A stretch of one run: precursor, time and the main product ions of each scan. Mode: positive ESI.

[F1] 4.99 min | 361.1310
81.0709  29; 86.0974  31; 93.0711  27; 95.0501  27;
109.0657  27; 227.1079  33; 241.1231  30; 255.1011  27;
255.1383  26; 269.1191  29; 287.1321  25; 297.1145  25;
315.1270  44; 315.1624  25; 343.1212  44; 343.1662  31;
344.1527  28; 361.1351  100

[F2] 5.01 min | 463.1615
69.0345  34; 83.0503  36; 91.0554  39; 95.0502  43;
107.0864  31; 109.0657  29; 109.1023  33; 119.0861  33;
121.0658  34; 123.0813  35; 145.1018  30; 159.0810  29;
189.0925  30; 277.1209  30; 325.1461  30; 399.1472  35;
445.1442  56; 463.1561  100

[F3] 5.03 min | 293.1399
124.0765  51; 131.0863  34; 145.1020  38; 159.0815  37;
159.1175  42; 173.0966  44; 187.1127  42; 190.0871  100;
192.1023  44; 201.0918  39; 229.1204  35; 230.1181  45;
233.1191  36; 234.1136  66; 247.1377  40; 248.1289  96;
275.1351  50; 276.1252  76

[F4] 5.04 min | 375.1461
83.0503  31; 86.0975  23; 95.0502  32; 107.0862  35;
109.0658  25; 119.0863  25; 137.0606  23; 151.0760  25;
174.1133  51; 206.1184  25; 234.1499  35; 241.1244  30;
302.1973  25; 311.1279  26; 329.1408  49; 330.1371  23;
357.1383  40; 375.1507  100

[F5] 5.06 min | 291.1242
143.0862  59; 145.1018  76; 157.1019  89; 159.0813  63;
159.1177  61; 171.1178  65; 173.0967  63; 185.0968  77;
189.0911  66; 199.1128  68; 203.1065  74; 227.1074  62;
231.1036  75; 240.1268  75; 245.1154  100; 246.1131  85;
273.1182  91; 274.1096  87

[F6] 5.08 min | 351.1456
107.0864  39; 109.0658  41; 157.1020  43; 159.0808  41;
161.0977  42; 171.1167  43; 173.0969  40; 199.1135  46;
213.0920  44; 245.1177  58; 259.1325  41; 273.1155  40;
287.1309  64; 305.1433  61; 306.1367  40; 319.1300  58;
333.1395  100; 334.1322  66

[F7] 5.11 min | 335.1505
109.0656  56; 157.1020  60; 159.0809  52; 173.0973  61;
201.0916  57; 215.1069  60; 229.1224  56; 243.1011  67;
243.1382  54; 257.1173  51; 271.1344  78; 289.1111  49;
289.1477  62; 303.1345  100; 304.1196  55; 317.1049  76;
317.1431  94; 318.1365  68

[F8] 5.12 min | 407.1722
119.0862  57; 121.0657  47; 135.0813  52; 163.0760  45;
183.1173  45; 255.1031  44; 255.1400  47; 287.1304  44;
301.1094  44; 315.1276  53; 343.1194  46; 343.1578  52;
361.1698  54; 371.1523  44; 375.1554  46; 389.1251  52;
389.1710  100; 390.1565  58

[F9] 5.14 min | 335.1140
145.1021  52; 157.1017  58; 159.0812  51; 173.0965  59;
201.0916  55; 215.1072  70; 229.1227  69; 243.1389  60;
258.1152  50; 271.1339  70; 289.1133  60; 289.1412  68;
290.1415  51; 303.1344  71; 317.1060  58; 317.1427  95;
318.1366  80; 335.1172  100

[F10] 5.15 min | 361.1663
83.0502  60; 95.0500  62; 107.0863  69; 119.0863  64;
143.0861  58; 185.0977  60; 227.1077  59; 241.1234  58;
255.1017  59; 269.1194  76; 297.1499  60; 301.1121  63;
315.1293  64; 315.1586  69; 343.1169  66; 343.1597  100;
344.1156  61; 344.1534  86

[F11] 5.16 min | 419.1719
81.0711  22; 83.0505  37; 95.0501  25; 97.0659  22;
99.0452  24; 109.0658  24; 133.1021  24; 135.0814  24;
151.0765  22; 189.0918  24; 225.1292  22; 267.1381  22;
281.1189  24; 355.1598  35; 373.1314  22; 401.1258  25;
401.1709  36; 419.1771  100

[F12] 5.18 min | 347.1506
83.0502  41; 107.0867  46; 157.1016  48; 171.1176  43;
185.0971  41; 213.0912  49; 213.1285  41; 227.1073  42;
229.1450  68; 241.1237  66; 255.1377  54; 283.1346  62;
287.1312  41; 301.1460  100; 316.1959  45; 329.1052  61;
329.1420  63; 330.1360  44

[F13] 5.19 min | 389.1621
69.0348  47; 81.0712  49; 83.0503  53; 86.0976  100;
93.0711  62; 107.0865  72; 109.0661  62; 119.0868  47;
157.1021  50; 185.0980  50; 201.0937  51; 211.1138  48;
255.1401  48; 297.1516  49; 325.1441  47; 343.1207  62;
343.1570  72; 371.1533  83

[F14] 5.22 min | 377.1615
95.0503  31; 107.0868  30; 213.0924  32; 215.1079  27;
227.1072  28; 229.1235  30; 253.1234  29; 271.1350  30;
285.1147  38; 313.1105  29; 313.1464  39; 317.1444  28;
331.1215  30; 331.1584  34; 345.1464  32; 359.1582  60;
360.1459  37; 377.1654  100

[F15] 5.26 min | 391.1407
81.0711  41; 86.0977  65; 95.0498  46; 107.0867  44;
109.0655  47; 149.0244  56; 211.1128  43; 281.1191  45;
285.1142  48; 299.1305  50; 313.1100  41; 327.1278  55;
327.1586  53; 345.1350  61; 373.1263  56; 373.1738  56;
374.1622  42; 391.1429  100

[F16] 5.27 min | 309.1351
59.0504  73; 107.0865  55; 119.0865  62; 135.0815  51;
147.0808  54; 159.1176  56; 161.0968  65; 163.0760  52;
175.0759  54; 189.0913  65; 203.1074  86; 217.1230  60;
231.1003  53; 245.1181  80; 263.1280  82; 277.1189  62;
291.1267  100; 292.1198  83

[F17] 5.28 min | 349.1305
119.0865  43; 157.1019  43; 173.0967  35; 215.1075  46;
229.1235  40; 243.1004  40; 257.1172  48; 271.1054  37;
285.1140  40; 285.1507  36; 303.1250  62; 313.1139  43;
317.1138  63; 331.0886  77; 331.1302  48; 331.1573  42;
332.1524  37; 349.1334  100

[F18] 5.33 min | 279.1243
107.0864  49; 119.0864  72; 121.1021  56; 145.1018  72;
149.0242  63; 159.0813  56; 173.0969  77; 177.0918  51;
187.1127  62; 191.1075  66; 205.1224  54; 207.1023  100;
215.1068  51; 219.1011  82; 233.1172  90; 234.1131  65;
261.1107  65; 262.1098  77

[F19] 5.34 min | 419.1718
81.0710  32; 83.0503  33; 93.0709  39; 95.0503  39;
105.0710  30; 107.0864  40; 109.0658  42; 123.0814  38;
173.0970  34; 197.1334  31; 239.1078  32; 267.1387  36;
299.1298  33; 327.1247  36; 327.1617  36; 355.1567  33;
401.1678  59; 419.1772  100

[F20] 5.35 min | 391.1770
83.0503  70; 86.0975  74; 109.0657  55; 119.0865  52;
135.0811  67; 149.0242  100; 213.1285  51; 227.1076  56;
229.1238  57; 241.1239  55; 267.1034  52; 299.1306  55;
327.1230  69; 331.1577  59; 345.1341  67; 345.1728  56;
373.1280  85; 373.1720  74

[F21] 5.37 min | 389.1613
83.0504  24; 93.0710  27; 107.0867  28; 109.0656  31;
114.0923  30; 119.0868  27; 147.0811  23; 161.0966  22;
173.0968  25; 177.0918  22; 211.1140  28; 255.1402  24;
269.1190  25; 297.1149  23; 343.1565  26; 371.1550  34;
372.1471  24; 389.1669  100

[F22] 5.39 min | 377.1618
107.0864  25; 109.0656  29; 135.0807  25; 157.1015  27;
171.1168  24; 189.0919  23; 199.1127  24; 229.1234  31;
239.1082  24; 257.1178  26; 271.1342  34; 299.1307  24;
313.1447  42; 331.1567  39; 332.1547  26; 341.1403  24;
359.1528  44; 377.1655  100

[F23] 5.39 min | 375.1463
95.0864  30; 107.0863  36; 119.0862  31; 123.0811  26;
131.0862  26; 135.0812  43; 159.0816  27; 173.0962  26;
241.1232  32; 269.1184  31; 283.1343  28; 311.1292  31;
315.1266  27; 329.1402  52; 357.1363  49; 357.1821  30;
358.1296  29; 375.1491  100

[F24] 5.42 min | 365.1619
83.0504  46; 93.0709  49; 107.0865  51; 109.0658  49;
119.0864  47; 135.0811  59; 157.1019  51; 173.0971  56;
203.1078  53; 245.1166  49; 259.1329  47; 273.1129  58;
301.1456  82; 319.1544  60; 320.1530  48; 329.1407  49;
347.1523  100; 348.1477  67

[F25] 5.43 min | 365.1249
83.0502  56; 109.0658  56; 119.0864  59; 157.1019  59;
173.0968  64; 199.1130  58; 213.0917  60; 215.1073  58;
217.0867  59; 241.1228  68; 245.1179  58; 259.1346  71;
273.1502  62; 301.1451  97; 319.1555  62; 329.1398  74;
347.1531  100; 365.1279  93

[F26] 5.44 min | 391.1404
81.0710  50; 86.0976  47; 93.0709  43; 99.0451  40;
107.0864  54; 109.0659  47; 135.0814  56; 149.0240  93;
157.1020  48; 225.1290  41; 253.1240  41; 285.1143  41;
299.1306  59; 345.1343  62; 373.1268  55; 373.1740  56;
374.1664  53; 391.1349  100

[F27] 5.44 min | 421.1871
60.0456  100; 83.0502  86; 86.0975  63; 95.0501  64;
107.0867  68; 109.0655  84; 147.0810  63; 157.1020  74;
213.0922  66; 227.1078  66; 297.1137  63; 311.1285  66;
339.1609  61; 357.1345  91; 361.1316  67; 375.1477  63;
403.1352  100; 403.1835  73

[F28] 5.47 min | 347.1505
93.0710  29; 107.0864  27; 119.0864  27; 145.1020  28;
147.0812  30; 157.1017  27; 171.1177  33; 173.0968  28;
227.1081  29; 241.1229  35; 255.1389  35; 283.1356  33;
287.1312  30; 301.1113  26; 301.1467  58; 329.1426  45;
330.1378  28; 347.1553  100

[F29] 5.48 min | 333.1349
83.0503  25; 107.0863  28; 109.0655  27; 119.0864  27;
157.1021  27; 173.0971  26; 185.0965  31; 199.1126  31;
213.1285  27; 227.1068  38; 241.1236  34; 269.1185  32;
273.1192  33; 287.1306  47; 301.1186  40; 315.1261  32;
315.1637  33; 333.1391  100

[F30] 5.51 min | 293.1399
119.0863  68; 120.0816  89; 133.1019  61; 138.0919  63;
145.1018  81; 159.0813  66; 159.1174  72; 173.0966  76;
187.1126  100; 201.0915  60; 215.1069  58; 229.1230  73;
233.1164  67; 247.1323  97; 248.1290  89; 275.1014  62;
275.1328  80; 276.1252  97

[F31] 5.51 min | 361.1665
83.0503  74; 95.0503  62; 105.0710  63; 107.0866  73;
135.0812  62; 171.1176  63; 213.1277  61; 227.1067  72;
241.1229  76; 255.1000  62; 255.1371  62; 269.1532  62;
297.1497  82; 301.1139  74; 315.1307  81; 315.1588  96;
343.1196  90; 343.1579  100

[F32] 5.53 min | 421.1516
60.0457  70; 81.0709  56; 83.0502  65; 86.0975  71;
93.0709  71; 95.0502  55; 107.0866  64; 109.0659  72;
125.0971  62; 173.0970  57; 216.1762  58; 329.1401  67;
343.1218  54; 357.1327  62; 375.1417  60; 403.1347  100;
403.1838  58; 421.1517  92

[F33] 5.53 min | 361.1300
93.0709  54; 145.1023  52; 146.0732  62; 157.1013  54;
173.0967  58; 213.0923  59; 227.1063  54; 241.1233  62;
255.1378  55; 269.1183  61; 269.1538  59; 273.1218  72;
297.1509  81; 301.1164  74; 315.1267  59; 315.1617  90;
343.1202  68; 343.1591  100

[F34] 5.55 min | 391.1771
105.0710  38; 107.0864  43; 109.0658  31; 135.0814  42;
149.0242  45; 173.0964  29; 215.1071  32; 241.1225  30;
285.1501  33; 299.1310  38; 327.1239  40; 327.1605  45;
345.1322  44; 345.1718  35; 373.1258  50; 373.1717  49;
374.1630  42; 391.1812  100

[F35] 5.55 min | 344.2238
60.0455  5; 81.0710  10; 83.0501  5; 84.0819  5;
93.0707  5; 95.0865  6; 102.0923  81; 107.0865  5;
109.0655  6; 123.0813  5; 123.1176  17; 133.1017  5;
135.0811  5; 253.1237  5; 298.2180  7; 313.0724  6;
326.2130  9; 344.2192  100

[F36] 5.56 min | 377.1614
81.0708  60; 95.0499  46; 105.0710  50; 107.0863  57;
109.0657  73; 211.1123  47; 229.1223  52; 243.1031  48;
257.1177  54; 267.1400  50; 271.1346  63; 285.1498  59;
299.1305  54; 313.1453  76; 317.1409  51; 331.1558  100;
341.1408  48; 359.1545  96

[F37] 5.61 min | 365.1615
95.0501  44; 109.0656  47; 135.0811  45; 157.1017  45;
187.1125  49; 199.1127  48; 215.1073  51; 241.1234  45;
259.1321  56; 273.1146  47; 273.1490  44; 287.1302  48;
301.1457  72; 319.1575  47; 329.1396  56; 347.1526  100;
347.2345  62; 348.1479  50

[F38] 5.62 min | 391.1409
83.0504  52; 84.0819  50; 107.0863  63; 109.0659  47;
143.1185  73; 149.0240  75; 239.1082  44; 253.1244  45;
257.1182  46; 271.1347  48; 327.1241  59; 327.1605  51;
345.1319  59; 345.1721  44; 373.1244  48; 373.1725  65;
374.1657  45; 391.1430  100

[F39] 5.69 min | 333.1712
81.0710  75; 109.0657  71; 119.0863  61; 120.0581  90;
133.1016  58; 173.0968  60; 185.0969  78; 213.1277  61;
227.1077  82; 241.1222  58; 245.1165  59; 259.1351  62;
273.1158  64; 287.1300  100; 287.1658  75; 301.1169  61;
315.1285  72; 315.1590  83

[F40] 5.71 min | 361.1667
81.0709  30; 100.1131  85; 227.1068  34; 241.1234  34;
255.1009  29; 269.1201  29; 269.1542  32; 280.1931  34;
287.1301  39; 297.1493  40; 301.1465  29; 315.1252  38;
315.1615  49; 343.1240  34; 343.1577  52; 344.1524  35;
344.1951  36; 361.1695  100

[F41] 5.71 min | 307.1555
107.0864  62; 119.0865  65; 145.1017  64; 159.0811  63;
161.0965  65; 173.0969  89; 187.1127  80; 201.0917  78;
201.1282  61; 215.1072  75; 229.1232  67; 233.1178  63;
243.1019  66; 247.0951  67; 261.1120  76; 261.1503  76;
289.1457  100; 290.1413  77

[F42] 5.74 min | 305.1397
119.0862  29; 145.1019  27; 157.1017  36; 171.1176  38;
173.0973  26; 182.1187  69; 185.0971  29; 199.1126  40;
203.1071  31; 213.1284  33; 217.1229  38; 231.1015  30;
241.1235  27; 245.1151  40; 259.1340  51; 287.1301  37;
287.1655  28; 305.1440  100

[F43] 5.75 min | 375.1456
81.0710  34; 83.0501  26; 93.0708  27; 95.0502  26;
95.0865  24; 109.0656  32; 119.0864  24; 135.0814  24;
241.1213  27; 269.1191  35; 273.1232  28; 283.1349  44;
311.1299  28; 311.1656  24; 315.1248  37; 329.1412  44;
357.1335  43; 375.1500  100

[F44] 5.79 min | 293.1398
107.0864  39; 119.0863  36; 133.1017  31; 145.1019  40;
159.0810  33; 159.1177  39; 173.0967  41; 187.1126  51;
201.0916  34; 205.1232  32; 215.1070  35; 229.1231  42;
233.1162  39; 247.1334  58; 248.1306  31; 275.1300  48;
276.1255  46; 293.1425  100

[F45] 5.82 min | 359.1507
81.0709  48; 93.0710  50; 95.0865  49; 105.0705  37;
107.0864  50; 109.0656  38; 114.1284  65; 119.0863  35;
123.0813  36; 135.0810  43; 154.1231  43; 157.1019  37;
161.0966  51; 246.1700  40; 253.1254  38; 313.1451  54;
341.1399  49; 359.1546  100

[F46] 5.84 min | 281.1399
58.0663  59; 93.0709  56; 107.0864  65; 109.0657  56;
119.0863  66; 133.1018  70; 147.0810  65; 161.0968  81;
175.0761  57; 175.1125  74; 189.0918  74; 203.1072  75;
217.1231  90; 221.1161  75; 221.9924  73; 235.1322  90;
245.1177  56; 263.1298  100

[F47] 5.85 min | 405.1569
81.0709  32; 83.0503  32; 95.0503  38; 109.0657  42;
119.0864  33; 123.0810  36; 135.0812  31; 189.0920  29;
227.1076  30; 253.1237  31; 295.1337  30; 313.1449  31;
341.1397  43; 345.1375  30; 359.1510  39; 387.1391  49;
387.1914  44; 405.1522  100

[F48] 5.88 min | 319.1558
93.0711  25; 119.0864  28; 145.1016  27; 157.1019  31;
159.0809  25; 159.1175  26; 171.1177  34; 199.1128  36;
203.1079  29; 213.1285  30; 227.1076  26; 241.1231  28;
255.1390  39; 259.1350  30; 273.1499  57; 301.1122  29;
301.1467  42; 319.1592  100

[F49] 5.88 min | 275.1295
111.0449  49; 113.0606  53; 119.0864  51; 138.0556  85;
138.0920  69; 145.1018  59; 157.1020  60; 159.1175  70;
169.1019  50; 173.0969  56; 187.1125  85; 201.0909  60;
201.1277  74; 215.1069  97; 229.1231  100; 239.1280  56;
257.1150  52; 258.1143  80

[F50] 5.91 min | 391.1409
81.0710  49; 83.0502  58; 93.0708  52; 95.0502  47;
105.0707  55; 107.0863  46; 109.0657  60; 119.0863  49;
135.0812  53; 149.0240  89; 157.1015  48; 299.1295  46;
327.1603  63; 345.1335  48; 345.1728  55; 355.1555  56;
373.1704  80; 391.1425  100

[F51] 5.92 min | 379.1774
107.0864  51; 158.0606  100; 213.0922  46; 229.1234  44;
241.1228  50; 245.1284  67; 257.1284  53; 273.1143  42;
287.1303  42; 297.1496  42; 301.1089  42; 315.1252  41;
315.1608  65; 333.1349  58; 333.1671  46; 343.1562  64;
361.1292  55; 361.1705  100

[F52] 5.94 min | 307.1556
59.0504  47; 107.0863  36; 119.0865  36; 145.1019  38;
159.0811  38; 159.1175  44; 173.0973  44; 187.1127  53;
201.0921  41; 201.1280  41; 215.1078  38; 243.1388  42;
257.1302  63; 261.1111  42; 261.1491  41; 289.1106  40;
289.1468  47; 307.1584  100

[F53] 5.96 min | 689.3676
70.0660  1; 81.0707  1; 83.0500  1; 86.0973  1;
95.0501  2; 105.0706  1; 109.0657  1; 111.0448  1;
135.0684  2; 176.1078  47; 177.1154  13; 206.1185  13;
212.1184  1; 216.1032  1; 234.1133  4; 601.3509  40;
602.3537  8; 689.3678  100

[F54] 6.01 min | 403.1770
83.0503  34; 93.0709  31; 105.0708  43; 107.0865  31;
109.0659  47; 119.0865  31; 135.0813  40; 147.0815  31;
161.0967  32; 177.0924  31; 227.1081  38; 297.1508  32;
311.1649  31; 344.2220  42; 357.1740  46; 385.1693  51;
386.1621  35; 403.1823  100

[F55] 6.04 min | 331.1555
81.0710  23; 107.0865  24; 109.0655  25; 119.0866  22;
133.1019  21; 157.1019  22; 173.0970  23; 211.1128  21;
225.1285  21; 239.1445  27; 243.1381  24; 257.1541  21;
271.1350  28; 285.1147  24; 285.1502  41; 299.1038  35;
313.1459  40; 331.1591  100

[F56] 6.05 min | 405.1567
81.0710  51; 93.0708  70; 95.0502  59; 95.0863  67;
107.0864  61; 109.0657  66; 119.0866  74; 121.1021  53;
133.1014  63; 135.0813  51; 145.1016  61; 173.1330  100;
313.1448  52; 341.1393  53; 341.1746  56; 359.1521  64;
387.1406  84; 387.1903  57

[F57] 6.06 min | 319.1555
145.1016  34; 157.1017  32; 159.1173  36; 164.0709  35;
171.1176  32; 173.0965  29; 185.0969  29; 199.1128  39;
203.1069  28; 213.0926  32; 213.1283  42; 227.1069  28;
255.1392  44; 259.1346  44; 273.1143  35; 273.1499  58;
301.1453  72; 319.1584  100

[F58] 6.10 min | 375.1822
81.0711  59; 83.0502  50; 93.0710  55; 95.0864  52;
107.0865  62; 109.0656  61; 119.0861  54; 121.1020  52;
135.0813  56; 241.1235  53; 269.1183  60; 283.1339  51;
311.1658  57; 315.1267  53; 329.1400  81; 357.1371  52;
357.1757  60; 375.1864  100

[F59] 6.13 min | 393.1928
83.0503  65; 93.0708  55; 107.0864  68; 109.0657  54;
119.0865  57; 135.0814  53; 173.0969  52; 227.1082  58;
241.1236  66; 287.1298  61; 301.1454  63; 315.1251  62;
329.1402  73; 347.1516  64; 375.1454  100; 375.1841  60;
376.1839  53; 393.1963  97

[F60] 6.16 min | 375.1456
81.0710  47; 83.0502  55; 95.0866  47; 119.0863  49;
121.1017  47; 135.0812  45; 145.1022  56; 227.1078  47;
241.1235  54; 283.1346  64; 297.1135  52; 311.1295  50;
311.1654  56; 315.1249  53; 329.1394  69; 329.1769  56;
357.1359  46; 375.1404  100

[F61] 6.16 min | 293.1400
70.0663  35; 119.0863  56; 133.1018  30; 145.1021  33;
149.0968  28; 163.0760  37; 173.0970  43; 187.1125  40;
201.1283  30; 205.1229  32; 215.1075  44; 219.1384  43;
229.1231  36; 233.1164  37; 247.1334  52; 275.1300  55;
276.1252  42; 293.1412  100

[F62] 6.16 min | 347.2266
55.0554  9; 69.0711  10; 81.0710  15; 83.0866  11;
93.0709  9; 95.0865  17; 97.1022  11; 105.0707  10;
107.0865  10; 109.0658  8; 109.1020  12; 119.0861  15;
145.1037  9; 241.1230  9; 283.1345  10; 301.1451  14;
329.1406  9; 347.2273  100

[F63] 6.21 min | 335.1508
109.0659  28; 157.1016  25; 159.0812  30; 187.1130  34;
189.0918  26; 201.1281  30; 215.1077  30; 229.1236  44;
243.1382  40; 257.1205  28; 271.1343  47; 275.1304  32;
285.1239  39; 289.1452  49; 299.1292  26; 317.1414  62;
317.1771  29; 335.1527  100

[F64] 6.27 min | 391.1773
81.0712  28; 93.0708  36; 95.0865  30; 107.0863  34;
109.0656  31; 149.0240  55; 157.1024  30; 171.1174  29;
225.1312  29; 229.1246  28; 285.1508  28; 299.1670  28;
313.1470  39; 327.1613  45; 345.1733  40; 355.1563  30;
373.1686  52; 391.1819  100

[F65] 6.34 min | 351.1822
81.0709  67; 107.0865  95; 109.0657  67; 121.1017  67;
145.1017  72; 187.1121  72; 199.1129  71; 203.1078  65;
217.1231  69; 245.1185  71; 259.1343  67; 273.1136  77;
287.1294  78; 305.1400  100; 315.1606  64; 333.1346  84;
333.1715  83; 351.1864  99

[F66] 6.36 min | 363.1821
81.0709  40; 93.0708  40; 107.0865  44; 109.0655  39;
119.0863  49; 145.1018  54; 157.1019  42; 159.1174  43;
171.1181  48; 215.1073  40; 257.1181  44; 299.1294  44;
299.1658  48; 317.1405  56; 317.1761  39; 345.1349  66;
345.1720  59; 363.1852  100

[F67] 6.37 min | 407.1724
81.0709  42; 93.0709  42; 94.0661  100; 95.0502  41;
95.0864  51; 105.0708  53; 107.0863  64; 109.0656  46;
119.0861  52; 171.1176  43; 173.0961  50; 283.1340  49;
297.1496  41; 329.1403  58; 343.1558  62; 361.1663  47;
389.1596  67; 407.1689  89

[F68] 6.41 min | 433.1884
60.0456  71; 81.0710  46; 83.0502  63; 93.0711  50;
95.0502  52; 95.0866  46; 105.0709  43; 107.0867  48;
109.0656  67; 119.0865  43; 123.0815  47; 135.0814  49;
355.1560  46; 358.1320  49; 369.1724  46; 387.1844  53;
415.1802  69; 433.1930  100

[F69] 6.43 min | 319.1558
70.0663  26; 107.0864  26; 119.0862  25; 133.1017  25;
157.1020  31; 171.1172  32; 185.0971  27; 199.1126  31;
213.0921  25; 213.1284  37; 231.1386  25; 241.1233  29;
255.1398  33; 259.1348  39; 273.1147  23; 273.1499  57;
301.1451  49; 319.1569  100

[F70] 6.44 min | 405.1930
81.0709  89; 83.0502  73; 93.0709  74; 94.0661  100;
95.0499  70; 95.0865  66; 101.0605  73; 107.0864  78;
109.0657  87; 114.0923  71; 119.0862  100; 133.1016  72;
173.0971  64; 253.1240  64; 341.1762  81; 359.1496  88;
387.1370  83; 387.1887  98

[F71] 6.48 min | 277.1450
69.0710  25; 86.0975  26; 119.0864  22; 145.1016  22;
157.1021  25; 163.0510  25; 171.1172  28; 175.0762  21;
189.0912  21; 189.1281  22; 203.1074  26; 217.0862  23;
217.1227  39; 231.1136  42; 231.1393  42; 234.0882  30;
259.1346  37; 277.1429  100

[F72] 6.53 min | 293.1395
95.0502  36; 107.0864  33; 119.0864  32; 123.0812  36;
133.1018  36; 145.1019  40; 149.0968  34; 159.1174  37;
173.0969  38; 187.1127  41; 205.1236  33; 215.1075  38;
229.1224  39; 233.1168  44; 247.1335  62; 257.1296  47;
275.1302  56; 293.1423  100

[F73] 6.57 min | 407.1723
81.0709  49; 83.0502  53; 93.0708  56; 95.0864  43;
107.0865  48; 109.0656  48; 119.0864  54; 133.1018  39;
135.0807  41; 145.1018  53; 283.1346  40; 311.1289  46;
329.1395  49; 343.1566  55; 361.1669  48; 371.1498  44;
389.1572  59; 407.1687  100

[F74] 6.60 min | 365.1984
93.0708  51; 95.0865  47; 107.0866  50; 109.0657  53;
119.0863  53; 135.0811  45; 145.1018  47; 173.0968  50;
199.1130  54; 213.1281  47; 241.1237  61; 245.1184  49;
259.1342  61; 287.1291  62; 301.1453  74; 305.1401  46;
319.1554  67; 347.1508  100

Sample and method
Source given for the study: environmental samples
Study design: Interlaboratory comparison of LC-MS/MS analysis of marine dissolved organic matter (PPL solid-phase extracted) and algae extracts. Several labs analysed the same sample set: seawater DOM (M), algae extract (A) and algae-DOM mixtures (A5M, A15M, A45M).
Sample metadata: method: laboratory 12; extract: PPL solid-phase extraction; material: algae extract 45% in marine DOM
Title: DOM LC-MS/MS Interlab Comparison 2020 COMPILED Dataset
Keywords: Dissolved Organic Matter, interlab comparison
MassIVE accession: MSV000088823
